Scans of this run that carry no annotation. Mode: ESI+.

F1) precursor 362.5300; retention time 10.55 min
90.126;100%,
144.987;45%,
172.858;43%,
212.079;76%,
249.225;41%,
250.033;38%,
326.276;47%

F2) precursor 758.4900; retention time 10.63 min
281.052;26%,
505.215;97%,
699.310;28%,
700.376;30%,
701.448;76%,
702.473;26%,
725.435;36%,
726.366;100%,
740.808;24%,
741.647;32%

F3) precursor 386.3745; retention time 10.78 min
255.113;13%,
326.353;20%,
327.229;10%,
328.145;13%,
331.188;11%,
341.329;8%,
350.376;13%,
351.290;18%,
368.252;46%,
369.230;100%

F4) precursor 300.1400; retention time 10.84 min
212.236;5%,
240.132;10%,
242.193;5%,
254.141;11%,
257.225;4%,
282.264;34%,
283.248;100%

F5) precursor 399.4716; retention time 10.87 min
104.070;11%,
115.073;100%,
128.082;5%,
146.093;94%,
147.096;25%,
199.073;16%,
213.055;27%

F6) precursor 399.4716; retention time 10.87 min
115.058;20%,
146.052;8%,
199.137;15%,
255.209;7%,
299.146;88%,
311.297;6%,
339.156;5%,
353.241;6%,
358.439;100%,
381.247;25%

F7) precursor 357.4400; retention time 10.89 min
356.351;1%,
356.434;12%,
357.147;6%,
357.346;1%,
357.439;100%

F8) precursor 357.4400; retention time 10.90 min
113.111;17%,
269.022;18%,
283.082;33%,
297.219;23%,
311.335;88%,
315.160;21%,
339.202;100%

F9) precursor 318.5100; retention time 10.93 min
95.125;93%,
111.135;100%,
156.166;4%,
159.180;21%,
297.293;5%

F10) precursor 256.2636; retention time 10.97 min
116.111;21%,
196.112;34%,
198.213;18%,
210.016;11%,
215.022;11%,
220.220;19%,
221.067;12%,
224.186;10%,
238.125;100%,
239.132;93%

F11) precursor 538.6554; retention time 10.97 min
132.096;39%,
132.118;24%,
146.112;51%,
206.155;100%,
238.181;10%

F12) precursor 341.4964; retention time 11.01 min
123.104;14%,
209.159;50%,
237.067;15%,
253.263;27%,
267.145;17%,
281.063;32%,
285.321;24%,
295.123;15%,
305.291;19%,
323.189;100%

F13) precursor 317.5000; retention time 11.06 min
95.127;100%,
107.148;21%,
110.110;39%,
112.141;25%,
142.103;18%,
143.152;20%,
191.210;14%,
272.757;12%,
298.294;21%,
299.229;24%

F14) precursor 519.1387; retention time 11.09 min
107.049;9%,
147.065;16%,
149.045;53%,
221.085;10%,
281.051;100%,
299.062;61%,
326.966;16%,
341.018;12%,
344.976;21%,
415.036;27%

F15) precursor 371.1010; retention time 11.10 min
149.045;7%,
266.999;67%,
268.979;5%,
281.052;12%,
285.010;100%,
299.063;6%,
339.040;4%,
355.070;83%

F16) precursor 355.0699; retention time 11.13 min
267.001;100%,
268.019;4%,
268.911;6%,
284.970;26%,
337.240;17%,
338.968;10%

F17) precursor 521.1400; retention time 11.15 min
281.077;18%,
282.022;9%,
283.009;22%,
299.007;5%,
301.033;6%,
503.364;8%,
505.053;100%

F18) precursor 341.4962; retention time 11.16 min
170.988;44%,
185.064;33%,
209.170;51%,
223.128;32%,
237.113;37%,
257.162;38%,
281.199;36%,
283.231;41%,
285.283;37%,
323.145;100%

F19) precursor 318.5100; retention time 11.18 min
95.126;92%,
98.130;6%,
111.121;100%,
118.112;8%,
128.159;7%,
142.133;8%,
168.979;10%,
278.777;7%,
299.676;7%,
300.836;9%

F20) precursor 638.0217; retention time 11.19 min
323.222;12%,
329.246;12%,
330.244;22%,
368.233;11%,
393.088;22%,
398.100;10%,
525.179;48%,
526.182;31%,
581.245;91%,
582.248;100%

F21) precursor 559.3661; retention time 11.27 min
225.031;17%,
226.091;20%,
300.154;15%,
373.053;15%,
374.125;38%,
499.344;28%,
500.916;22%,
540.523;22%,
541.486;100%,
542.497;38%

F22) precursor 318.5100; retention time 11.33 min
92.074;15%,
117.097;27%,
134.150;13%,
143.149;100%,
190.813;33%,
204.211;19%,
286.355;18%,
287.899;12%,
300.234;27%,
301.376;22%

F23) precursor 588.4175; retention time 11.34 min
453.407;16%,
501.252;24%,
528.277;36%,
529.254;23%,
530.187;19%,
553.325;26%,
569.706;50%,
570.525;42%,
571.420;49%,
588.413;100%

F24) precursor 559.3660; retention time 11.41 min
501.195;5%,
503.236;100%,
504.024;10%,
541.279;11%,
542.301;11%

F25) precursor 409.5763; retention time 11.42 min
108.077;7%,
109.095;100%,
391.403;13%

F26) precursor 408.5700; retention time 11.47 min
108.080;62%,
109.063;100%,
391.204;5%

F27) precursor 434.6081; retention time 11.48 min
134.134;100%

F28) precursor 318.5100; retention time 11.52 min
122.157;67%,
142.150;31%,
147.074;24%,
157.092;23%,
218.264;28%,
229.881;33%,
301.303;100%,
315.351;44%

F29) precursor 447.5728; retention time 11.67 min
104.071;9%,
128.082;8%,
147.099;100%,
148.103;7%

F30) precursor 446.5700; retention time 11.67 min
104.071;7%,
128.082;6%,
147.099;100%

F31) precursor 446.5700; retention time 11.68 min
104.075;8%,
128.074;12%,
147.113;100%

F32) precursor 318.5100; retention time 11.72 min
95.056;100%,
123.165;9%,
153.892;6%,
159.209;21%,
234.251;9%,
258.237;11%,
259.084;6%,
262.209;6%,
300.364;15%,
301.144;29%

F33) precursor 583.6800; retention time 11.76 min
219.204;17%,
325.160;16%,
453.314;30%,
523.136;32%,
524.413;56%,
525.515;100%,
539.152;18%,
547.502;19%,
565.366;64%,
566.275;41%

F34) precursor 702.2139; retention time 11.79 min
149.045;11%,
223.064;24%,
267.000;12%,
281.051;25%,
285.010;21%,
299.061;13%,
341.019;35%,
355.070;100%,
359.030;19%,
429.087;11%

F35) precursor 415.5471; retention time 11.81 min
115.019;100%

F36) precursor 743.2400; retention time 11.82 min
655.366;41%,
658.163;55%,
675.292;100%,
683.404;95%,
684.664;51%,
685.503;44%,
699.347;30%,
707.227;36%,
724.738;38%,
725.513;97%

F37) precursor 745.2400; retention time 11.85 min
443.364;34%,
520.110;27%,
547.530;28%,
660.280;40%,
667.496;26%,
685.159;72%,
687.041;38%,
689.553;41%,
700.934;41%,
727.758;100%

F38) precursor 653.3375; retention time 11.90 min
227.047;4%,
281.131;5%,
283.110;16%,
311.141;10%,
313.121;4%,
337.194;6%,
367.204;9%,
541.213;11%,
597.275;59%,
653.337;100%

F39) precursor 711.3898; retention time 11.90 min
128.049;37%,
151.904;39%,
221.992;45%,
243.811;40%,
283.107;52%,
297.111;42%,
460.736;57%,
473.321;41%,
597.278;84%,
653.340;100%

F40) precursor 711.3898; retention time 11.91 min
653.311;100%,
693.625;5%

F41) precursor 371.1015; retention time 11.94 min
111.044;7%,
129.055;7%,
149.045;5%,
266.999;70%,
281.052;12%,
285.010;100%,
299.061;7%,
355.070;84%

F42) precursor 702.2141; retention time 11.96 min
149.045;9%,
223.064;27%,
266.998;13%,
281.051;21%,
285.011;21%,
299.061;15%,
341.018;33%,
355.070;100%,
359.029;21%,
429.091;15%

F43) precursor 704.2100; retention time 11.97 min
371.053;29%,
372.137;13%,
373.099;21%,
429.108;15%,
431.138;21%,
445.175;29%,
446.151;14%,
447.118;64%,
668.413;34%,
669.223;100%

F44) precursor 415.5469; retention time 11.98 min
115.035;100%,
415.550;13%

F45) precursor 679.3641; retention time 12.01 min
345.409;22%,
351.257;27%,
371.139;29%,
523.795;63%,
619.636;28%,
621.190;61%,
634.135;44%,
635.421;26%,
661.407;25%,
662.507;100%

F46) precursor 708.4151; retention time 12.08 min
195.044;14%,
621.350;100%,
622.480;27%,
623.212;26%,
640.651;16%,
650.480;14%,
687.248;19%,
689.570;35%,
691.062;39%,
697.473;15%

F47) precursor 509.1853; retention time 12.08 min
223.032;13%,
279.091;8%,
397.027;5%,
453.097;100%

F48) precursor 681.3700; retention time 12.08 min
621.405;47%,
622.323;100%,
663.365;6%,
681.373;14%

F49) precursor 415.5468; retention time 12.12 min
115.040;100%

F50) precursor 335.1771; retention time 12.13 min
193.137;5%,
205.121;5%,
213.157;8%,
215.227;7%,
223.109;24%,
243.154;48%,
271.154;44%,
277.082;11%,
279.107;100%,
317.257;5%

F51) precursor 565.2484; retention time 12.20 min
271.196;11%,
279.165;6%,
335.139;17%,
453.031;6%,
509.157;100%

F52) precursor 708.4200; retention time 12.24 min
621.262;52%,
623.173;68%,
632.163;24%,
644.000;28%,
648.495;48%,
650.228;49%,
651.136;55%,
672.444;28%,
690.326;85%,
691.414;100%

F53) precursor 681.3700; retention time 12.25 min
500.545;32%,
593.307;21%,
595.998;18%,
596.927;44%,
621.250;67%,
622.438;100%,
623.488;44%,
645.074;32%,
663.409;48%,
673.093;27%

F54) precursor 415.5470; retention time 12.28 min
115.026;100%

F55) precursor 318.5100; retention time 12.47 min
97.121;12%,
111.109;100%,
122.148;17%,
124.124;25%,
143.165;19%,
144.911;12%,
260.030;13%,
290.175;16%,
300.189;46%,
301.216;46%

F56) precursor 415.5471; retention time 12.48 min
115.040;100%

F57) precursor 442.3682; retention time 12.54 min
313.163;33%,
330.315;23%,
357.251;46%,
369.183;44%,
382.262;52%,
383.214;26%,
384.289;22%,
385.170;14%,
424.342;100%,
425.215;80%

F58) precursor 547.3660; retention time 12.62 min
329.111;11%,
459.219;13%,
462.028;11%,
487.234;36%,
489.224;30%,
491.289;13%,
503.245;10%,
511.751;13%,
529.280;85%,
530.376;100%

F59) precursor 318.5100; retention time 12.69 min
79.089;13%,
99.129;11%,
111.132;100%,
157.127;23%,
159.198;17%,
169.205;15%,
259.277;11%,
261.198;13%,
300.361;27%,
301.231;35%

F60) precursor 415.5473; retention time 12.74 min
115.071;100%

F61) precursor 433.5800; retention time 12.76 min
133.082;100%,
275.099;4%,
289.064;5%,
359.323;19%,
377.283;16%,
402.193;12%,
415.436;18%,
416.411;4%

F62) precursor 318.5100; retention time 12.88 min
109.147;17%,
127.049;53%,
137.158;15%,
157.094;27%,
169.186;18%,
223.212;19%,
243.057;16%,
254.781;20%,
300.208;38%,
301.220;100%

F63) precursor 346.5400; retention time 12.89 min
343.751;100%

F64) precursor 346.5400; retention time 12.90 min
122.979;6%,
260.236;7%,
261.119;11%,
283.247;7%,
287.196;6%,
291.156;19%,
305.101;8%,
311.163;17%,
328.270;33%,
329.262;100%

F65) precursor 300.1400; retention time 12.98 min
208.186;5%,
215.210;6%,
240.064;8%,
241.021;11%,
242.204;8%,
254.138;7%,
255.226;7%,
258.117;5%,
282.246;29%,
283.165;100%

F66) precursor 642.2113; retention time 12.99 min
223.064;13%,
237.080;57%,
266.999;14%,
281.052;28%,
285.009;15%,
299.062;17%,
341.020;15%,
355.070;100%,
359.027;14%,
371.101;7%

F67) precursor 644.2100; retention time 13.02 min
223.020;7%,
355.152;8%,
357.073;12%,
371.114;13%,
372.047;8%,
373.076;23%,
447.076;18%,
594.201;12%,
595.136;100%,
609.144;18%

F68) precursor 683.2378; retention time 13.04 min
594.923;37%,
597.993;29%,
623.177;92%,
623.892;24%,
625.421;73%,
627.441;51%,
638.905;32%,
647.396;47%,
665.478;100%,
666.556;38%

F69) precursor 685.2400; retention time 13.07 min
356.084;22%,
439.431;41%,
598.080;26%,
625.324;35%,
626.795;61%,
627.488;63%,
628.267;23%,
666.870;44%,
667.610;100%,
668.572;93%

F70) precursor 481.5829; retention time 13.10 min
120.047;5%,
121.043;26%,
181.082;100%,
449.539;95%,
463.403;4%

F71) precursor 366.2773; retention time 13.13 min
92.988;100%,
110.083;7%,
120.987;91%,
211.250;6%,
229.176;18%,
348.211;6%

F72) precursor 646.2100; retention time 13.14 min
225.040;9%,
357.255;21%,
373.222;14%,
449.194;15%,
596.318;24%,
597.142;100%,
611.257;17%,
628.636;15%,
629.533;40%,
637.688;13%

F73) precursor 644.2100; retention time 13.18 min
223.134;10%,
225.114;10%,
357.129;13%,
371.151;11%,
372.207;9%,
373.090;27%,
447.110;21%,
595.103;100%,
609.200;19%,
627.564;10%

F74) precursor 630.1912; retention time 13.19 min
207.032;6%,
223.064;43%,
225.043;12%,
266.999;12%,
281.052;29%,
285.010;19%,
299.061;12%,
341.017;8%,
355.070;100%,
371.104;5%

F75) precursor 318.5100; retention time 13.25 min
97.013;43%,
109.131;43%,
127.157;74%,
143.167;32%,
157.057;34%,
159.090;46%,
191.191;74%,
261.137;25%,
300.155;69%,
301.111;100%

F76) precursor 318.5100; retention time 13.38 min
99.132;24%,
143.171;23%,
157.040;62%,
211.128;18%,
223.276;32%,
243.204;20%,
258.955;25%,
263.008;28%,
300.257;37%,
301.255;100%

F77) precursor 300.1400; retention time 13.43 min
214.958;1%,
226.017;1%,
240.135;4%,
241.038;4%,
241.834;2%,
259.026;2%,
265.227;2%,
282.284;9%,
283.118;32%,
300.139;100%

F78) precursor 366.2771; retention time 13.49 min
89.058;4%,
121.022;100%,
211.158;30%,
229.162;17%

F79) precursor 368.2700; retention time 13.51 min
90.985;7%,
120.983;5%,
123.009;100%,
229.269;16%

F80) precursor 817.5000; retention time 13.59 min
283.019;100%,
535.473;29%,
557.455;5%

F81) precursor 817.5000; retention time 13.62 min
282.973;100%,
535.493;29%,
557.514;29%,
575.488;5%

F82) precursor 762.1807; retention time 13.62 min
147.066;15%,
149.045;55%,
221.084;31%,
237.079;7%,
239.096;8%,
281.051;9%,
400.985;28%,
418.997;7%,
460.952;29%,
534.970;100%

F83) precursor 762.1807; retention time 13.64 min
711.132;24%,
726.455;16%,
727.214;100%

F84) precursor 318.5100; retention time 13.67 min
95.075;54%,
99.078;27%,
111.028;75%,
157.097;42%,
169.165;15%,
239.158;20%,
243.160;17%,
300.245;32%,
301.196;100%,
308.815;15%

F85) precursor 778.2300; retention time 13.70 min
355.134;6%,
371.106;7%,
372.186;7%,
373.183;10%,
431.024;9%,
447.191;9%,
503.053;8%,
504.085;8%,
505.087;24%,
743.095;100%

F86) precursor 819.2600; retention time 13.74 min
282.994;100%,
284.106;23%,
285.111;7%,
535.561;11%,
536.535;22%,
537.537;6%,
558.618;36%,
559.633;17%,
576.634;12%,
759.295;10%

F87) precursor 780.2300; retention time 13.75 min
357.070;8%,
373.122;12%,
431.164;7%,
447.160;11%,
449.148;6%,
505.131;12%,
506.107;9%,
507.171;17%,
743.722;8%,
745.099;100%

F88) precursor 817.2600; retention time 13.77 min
282.928;100%,
535.442;24%,
557.508;25%,
575.530;5%

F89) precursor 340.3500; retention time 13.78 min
304.381;16%,
305.306;50%,
322.349;31%,
323.334;100%

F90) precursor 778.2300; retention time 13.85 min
371.079;13%,
372.158;8%,
373.108;12%,
429.185;8%,
431.136;10%,
447.131;18%,
504.164;10%,
505.084;26%,
742.480;17%,
743.162;100%

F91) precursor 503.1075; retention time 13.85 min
147.066;37%,
149.045;83%,
221.085;24%,
281.052;100%,
299.063;58%,
326.966;31%,
341.019;24%,
344.977;26%,
359.030;14%,
415.037;43%

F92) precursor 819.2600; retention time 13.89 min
283.061;45%,
481.849;35%,
536.411;46%,
660.329;41%,
701.451;100%,
759.312;73%,
772.761;42%,
780.702;46%,
782.885;35%,
801.590;33%

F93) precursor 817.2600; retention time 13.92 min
265.059;10%,
282.928;100%,
535.511;24%,
547.247;5%,
557.587;21%,
575.443;8%,
757.463;9%,
758.958;6%,
799.798;25%,
800.634;8%

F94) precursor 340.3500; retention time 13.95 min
304.307;4%,
305.328;38%,
323.355;100%

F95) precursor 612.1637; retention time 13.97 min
147.066;36%,
149.045;100%,
167.056;12%,
221.084;11%,
281.052;15%,
341.019;14%,
355.071;11%,
400.985;43%,
418.996;9%,
475.004;27%

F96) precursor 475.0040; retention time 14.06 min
363.216;18%,
397.193;17%,
415.125;34%,
417.145;21%,
419.260;20%,
439.178;22%,
456.364;16%,
457.337;100%,
458.750;78%,
460.087;25%

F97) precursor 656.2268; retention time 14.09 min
221.084;7%,
223.064;16%,
251.095;6%,
267.001;15%,
281.053;25%,
285.010;22%,
299.061;12%,
341.018;16%,
355.070;100%,
359.027;8%

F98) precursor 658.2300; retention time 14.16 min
355.082;6%,
356.041;8%,
357.079;14%,
371.158;6%,
373.133;14%,
447.166;12%,
579.268;6%,
594.069;14%,
595.112;100%,
641.505;9%

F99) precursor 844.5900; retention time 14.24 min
408.266;26%,
568.173;40%,
626.245;100%,
764.463;20%,
784.679;48%,
786.452;29%,
788.569;62%,
805.916;38%,
808.446;19%,
827.682;56%

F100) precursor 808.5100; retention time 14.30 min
152.007;8%,
219.175;5%,
241.157;4%,
370.174;16%,
371.178;15%,
372.180;5%,
588.343;3%,
589.345;12%,
590.348;9%,
808.515;100%

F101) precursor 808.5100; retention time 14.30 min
241.132;2%,
242.144;2%,
370.172;13%,
371.166;13%,
372.161;4%,
588.364;10%,
589.353;31%,
590.314;22%,
808.517;100%

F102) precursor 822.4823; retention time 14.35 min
300.086;4%,
386.176;8%,
518.282;6%,
548.249;3%,
604.270;51%,
737.056;4%,
762.664;3%,
764.399;3%,
766.447;28%,
822.486;100%

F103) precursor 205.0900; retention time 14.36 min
107.072;4%,
145.021;4%,
147.138;9%,
149.054;100%,
161.092;5%,
163.151;13%,
187.133;25%,
188.187;8%,
190.166;6%

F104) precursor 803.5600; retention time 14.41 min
203.117;5%,
204.117;5%,
219.153;100%,
220.130;81%,
221.120;20%,
562.049;5%,
730.489;12%,
784.376;6%,
785.598;18%,
786.536;73%

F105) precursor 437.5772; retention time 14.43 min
90.126;12%,
101.060;100%,
102.066;17%,
104.071;12%

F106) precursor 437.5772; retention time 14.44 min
101.037;100%,
102.089;4%,
106.119;16%,
377.205;8%,
390.650;5%,
403.174;11%,
419.312;16%,
420.508;55%

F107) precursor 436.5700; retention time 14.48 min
90.126;8%,
101.060;100%,
102.066;18%,
104.070;16%,
208.839;6%,
225.147;9%,
327.847;6%,
344.226;7%,
376.289;19%,
429.805;6%

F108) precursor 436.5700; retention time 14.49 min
101.045;100%,
105.143;8%,
319.672;10%,
376.285;9%,
377.214;12%,
389.681;7%,
391.305;38%,
400.284;8%,
418.241;30%,
419.421;88%

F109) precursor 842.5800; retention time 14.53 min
757.195;58%,
758.198;44%,
782.663;100%,
783.705;73%,
784.593;65%,
798.623;39%,
807.193;47%,
824.596;72%,
825.580;47%,
828.214;32%

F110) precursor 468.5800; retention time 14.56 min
85.099;24%,
101.116;7%,
102.047;10%,
116.017;10%,
132.036;100%,
135.123;27%,
329.133;32%,
409.227;6%,
450.260;16%,
451.423;47%

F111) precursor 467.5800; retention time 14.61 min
95.085;100%,
109.101;49%,
123.117;26%,
135.076;37%,
183.174;41%,
223.096;38%,
250.872;24%,
295.152;22%,
329.173;61%,
411.097;30%

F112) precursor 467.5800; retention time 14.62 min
132.000;100%,
183.236;33%,
365.288;28%,
407.137;64%,
408.044;29%,
409.161;45%,
411.234;26%,
449.443;99%,
450.378;42%,
458.778;43%

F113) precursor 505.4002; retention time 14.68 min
407.320;13%,
420.810;20%,
445.143;32%,
446.188;12%,
447.192;48%,
461.168;18%,
469.233;14%,
487.346;100%,
488.390;42%,
497.033;79%

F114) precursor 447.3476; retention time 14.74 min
85.074;47%,
86.095;12%,
99.102;27%,
100.094;8%,
141.107;100%,
149.072;8%,
289.189;41%,
290.119;80%,
307.135;54%,
308.158;85%

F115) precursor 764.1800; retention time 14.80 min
581.078;16%,
657.087;6%,
678.962;6%,
706.326;6%,
713.237;4%,
727.497;5%,
729.047;100%,
745.695;11%,
746.930;83%,
747.800;5%

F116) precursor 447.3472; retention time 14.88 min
83.074;7%,
85.114;43%,
86.097;10%,
100.109;9%,
141.127;100%,
142.114;58%,
289.102;60%,
290.126;82%,
307.190;42%,
308.177;79%

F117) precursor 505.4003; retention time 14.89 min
329.357;24%,
385.307;24%,
445.018;44%,
447.228;40%,
461.536;24%,
469.440;26%,
487.358;100%,
488.309;61%,
496.897;80%,
497.513;51%

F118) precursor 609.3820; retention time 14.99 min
363.184;21%,
419.254;71%,
475.229;100%,
549.179;36%,
551.584;19%,
553.408;15%,
573.085;17%,
590.474;21%,
591.473;49%,
592.548;45%

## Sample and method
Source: Homo sapiens
MS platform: LTQ Velos ETD
Method: lipidomics LC-MS/MS positive mode
Clinical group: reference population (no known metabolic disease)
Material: cerebrospinal fluid
Title: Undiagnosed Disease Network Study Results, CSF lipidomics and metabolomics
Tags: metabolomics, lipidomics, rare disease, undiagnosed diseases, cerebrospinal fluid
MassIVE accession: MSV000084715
